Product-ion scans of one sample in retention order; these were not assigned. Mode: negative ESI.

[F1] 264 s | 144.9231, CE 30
100.9334:100 101.9337:2

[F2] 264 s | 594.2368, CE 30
66.0275:3 100.9334:12 116.9283:44 186.9335:2 496.2162:3 514.2905:100 515.3019:6 532.2322:5 548.2233:2 558.2153:26 559.2267:4 576.2277:2 594.2371:87

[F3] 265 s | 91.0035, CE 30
44.9981:100

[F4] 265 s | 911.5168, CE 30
487.2342:100 488.2374:6

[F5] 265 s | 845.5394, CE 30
421.2581:100 422.2614:5 423.2738:37

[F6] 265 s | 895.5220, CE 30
487.2340:100 488.2375:4

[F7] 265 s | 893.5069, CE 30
485.2195:100 486.2235:7 487.2354:22

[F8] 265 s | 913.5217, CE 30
487.2357:80 488.2383:100 489.2352:74 489.3037:3 490.2379:3

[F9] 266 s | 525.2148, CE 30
78.9589:11 80.9650:3 96.9600:6 116.9283:100 152.9955:89 153.9989:5 171.0065:3 437.2662:24 438.2705:15 490.2068:3

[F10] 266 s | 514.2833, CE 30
514.0801:1 514.2825:100 514.4429:1 514.4835:1

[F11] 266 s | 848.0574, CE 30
423.2733:100 424.2769:19

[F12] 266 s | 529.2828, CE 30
96.9600:1 529.2817:100

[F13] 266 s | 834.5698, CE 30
407.2790:59 408.2822:100 409.2849:75 410.2882:18 423.2737:4 424.2772:6 425.2808:5

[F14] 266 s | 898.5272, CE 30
487.2360:37 488.2390:65 489.2354:100 489.3055:4 490.2375:38

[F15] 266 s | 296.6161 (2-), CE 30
96.9599:4 296.6161:100 496.2723:4 497.2786:1

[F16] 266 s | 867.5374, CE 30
280.9117:3 407.2796:100 407.3478:6 408.2838:8 423.2734:35 424.2765:6 441.2683:5 443.2592:18 459.2431:45 460.2715:4 463.0110:4 487.2353:41 488.2382:8 489.2280:5

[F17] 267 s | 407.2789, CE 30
59.0137:1 407.2783:100

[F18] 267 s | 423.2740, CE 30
405.2635:5 423.2729:100

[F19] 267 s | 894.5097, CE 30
485.2207:5 486.2243:4 487.2344:100 488.2379:3

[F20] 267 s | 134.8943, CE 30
134.8667:6 134.8944:100 134.9214:1 135.0309:1

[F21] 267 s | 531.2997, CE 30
59.0341:4 531.2950:100

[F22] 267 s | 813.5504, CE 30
405.2633:65 406.2671:4 407.2787:100 408.2826:8

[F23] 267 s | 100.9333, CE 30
73.0294:2 100.9333:100

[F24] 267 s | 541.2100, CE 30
80.9649:2 96.9599:7 116.9283:100 117.9287:2 423.2748:4

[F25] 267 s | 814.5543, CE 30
405.2637:11 406.2669:6 407.2785:100 408.2823:11

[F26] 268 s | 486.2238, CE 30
53.9143:1 54.0258:4 60.0403:1 61.9882:10 96.9599:16 116.9285:1 486.2223:100

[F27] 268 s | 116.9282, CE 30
73.0294:2 99.9256:1 116.9283:100

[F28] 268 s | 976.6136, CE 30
487.2356:79 488.2389:65 489.2366:8 568.3263:100 569.3304:8

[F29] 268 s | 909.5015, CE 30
485.2198:36 486.2242:2 487.2352:100 488.2392:7 501.2914:3

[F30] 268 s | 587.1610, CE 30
96.9600:4 100.9334:3 116.9283:14 180.8900:100 181.8900:3 471.1841:8 485.2200:9 489.1923:15 507.2041:27 508.2065:2 541.1544:5 551.1397:6 569.1465:4 587.1591:44

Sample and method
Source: Mus musculus
Mass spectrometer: Thermo Orbitrap Exploris 120
Time: 8 weeks
Material: ileal contents
Treatment: sodium fluoride (gavage)
Extract: 80% methanol-water
Strain: C57BL/6J
Dose: 12 mg/kg
Dataset: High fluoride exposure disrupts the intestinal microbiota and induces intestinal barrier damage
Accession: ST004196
